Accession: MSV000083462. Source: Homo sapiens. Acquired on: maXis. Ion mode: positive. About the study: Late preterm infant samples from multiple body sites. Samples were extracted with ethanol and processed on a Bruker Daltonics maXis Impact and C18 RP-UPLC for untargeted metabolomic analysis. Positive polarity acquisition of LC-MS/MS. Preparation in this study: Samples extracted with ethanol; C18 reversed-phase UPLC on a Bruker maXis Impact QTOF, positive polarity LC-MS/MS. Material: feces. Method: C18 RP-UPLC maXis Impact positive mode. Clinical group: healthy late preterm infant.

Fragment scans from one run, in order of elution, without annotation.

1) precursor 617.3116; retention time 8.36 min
strong (>30%): 617.310 315.099
medium (5-30%): 613.925 561.247 540.009 389.173 275.029 269.138 259.035 179.068

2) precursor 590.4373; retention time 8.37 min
strong (>30%): 587.409 533.249 411.367 397.225 379.211 180.990 175.135 143.035 117.091 87.045

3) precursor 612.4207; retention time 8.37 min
strong (>30%): 612.420
medium (5-30%): 609.341
weak (<5%): 610.342 609.413 505.341 315.100 269.137 180.990 175.135 117.091

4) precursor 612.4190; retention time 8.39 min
strong (>30%): 612.419
weak (<5%): 609.417 609.336 505.335 447.300 389.253 315.097 283.266 180.990 117.093

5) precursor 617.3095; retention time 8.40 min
strong (>30%): 617.311
medium (5-30%): 613.923 561.248 540.009 389.173 333.109 315.098 269.138 259.036 179.069

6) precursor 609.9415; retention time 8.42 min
strong (>30%): 607.414 563.380 505.333 447.294 409.125 313.200 233.179 180.991 175.133 117.092

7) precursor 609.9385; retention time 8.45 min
strong (>30%): 607.422 563.387 447.293 389.251 331.202 267.165 175.135 117.091 115.074
medium (5-30%): 180.992

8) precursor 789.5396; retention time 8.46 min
strong (>30%): 789.540
medium (5-30%): 310.285 184.074
weak (<5%): 786.518 551.324 445.238 337.105 309.279 185.078 133.087

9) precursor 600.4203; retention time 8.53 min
strong (>30%): 365.140 115.076
medium (5-30%): 545.254 527.242 445.279 387.242 315.099 311.184 179.069 117.093

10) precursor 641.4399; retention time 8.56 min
strong (>30%): 641.440
medium (5-30%): 325.201
weak (<5%): 639.399 505.341 447.295 389.252 337.105 233.179 175.135 117.091

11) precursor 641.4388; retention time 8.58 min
strong (>30%): 641.440
weak (<5%): 505.340 447.294 337.112 325.201 313.199 297.280 233.175 175.135 117.092

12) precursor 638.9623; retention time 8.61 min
strong (>30%): 621.422 563.380 505.337 447.295 389.254 325.200 175.135 117.092
medium (5-30%): 233.173 157.104

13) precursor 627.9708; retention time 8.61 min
strong (>30%): 621.423 563.382 505.336 447.296 389.251 331.209 175.134 117.092
medium (5-30%): 157.122 115.075

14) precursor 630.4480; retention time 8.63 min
strong (>30%): 621.422 563.381 505.338 447.296 389.253 313.202 233.175 175.133 117.091 115.075

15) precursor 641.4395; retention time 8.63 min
strong (>30%): 641.439
weak (<5%): 505.335 447.295 389.251 337.107 325.199 303.142 175.134 157.102 117.091

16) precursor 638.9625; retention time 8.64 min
strong (>30%): 505.338 447.295 389.256 325.198 233.177 175.134 117.091
medium (5-30%): 621.421 303.142 157.123

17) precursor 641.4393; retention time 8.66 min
strong (>30%): 641.439
weak (<5%): 505.337 447.295 389.250 337.106 325.203 313.198 175.134 117.092 115.074

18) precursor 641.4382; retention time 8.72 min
strong (>30%): 641.437
medium (5-30%): 337.103 325.200 115.075
weak (<5%): 639.450 639.405 561.370 505.336 387.237 117.092

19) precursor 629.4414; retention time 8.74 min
strong (>30%): 115.076
medium (5-30%): 627.437 561.365 503.318 445.281 387.237 311.187 157.123 117.091 97.065

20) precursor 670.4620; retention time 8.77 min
strong (>30%): 670.463
medium (5-30%): 117.092
weak (<5%): 668.517 667.516 505.347 389.257 365.136 337.111 186.127 175.133

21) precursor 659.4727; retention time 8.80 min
strong (>30%): 563.387 505.340 447.300 389.255 175.136 117.092
medium (5-30%): 313.202 233.178 157.124 115.076

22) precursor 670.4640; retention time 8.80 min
strong (>30%): 670.464
weak (<5%): 621.431 563.385 505.338 447.299 389.256 313.203 233.176 175.134 117.091

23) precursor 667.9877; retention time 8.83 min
strong (>30%): 621.427 563.383 505.341 447.297 389.256 313.202 233.177 175.135 157.103 117.092

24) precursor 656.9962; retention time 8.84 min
strong (>30%): 621.429 563.383 505.341 447.298 389.254 175.135 117.092
medium (5-30%): 331.213 233.176 157.125

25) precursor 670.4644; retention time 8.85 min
strong (>30%): 670.465
weak (<5%): 621.427 563.383 505.341 447.299 407.208 389.254 313.200 175.135 117.092

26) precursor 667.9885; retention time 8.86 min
strong (>30%): 621.426 563.382 505.340 447.299 389.255 331.214 313.203 233.179 175.135 117.092

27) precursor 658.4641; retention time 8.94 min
strong (>30%): 115.075
medium (5-30%): 655.941 655.440 503.325 445.278 387.240 311.187 173.117 117.091 99.081

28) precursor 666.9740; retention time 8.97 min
strong (>30%): 665.449 663.950 663.459 663.437 619.401 365.134 337.110 325.197 187.025 115.076

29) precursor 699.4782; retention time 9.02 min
strong (>30%): 699.479
weak (<5%): 679.459 621.419 563.376 505.334 447.291 389.251 233.174 175.133 117.091

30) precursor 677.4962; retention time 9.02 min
strong (>30%): 365.136 337.105
medium (5-30%): 366.138 338.108 175.132 117.091 115.075 108.086 87.045
weak (<5%): 233.177
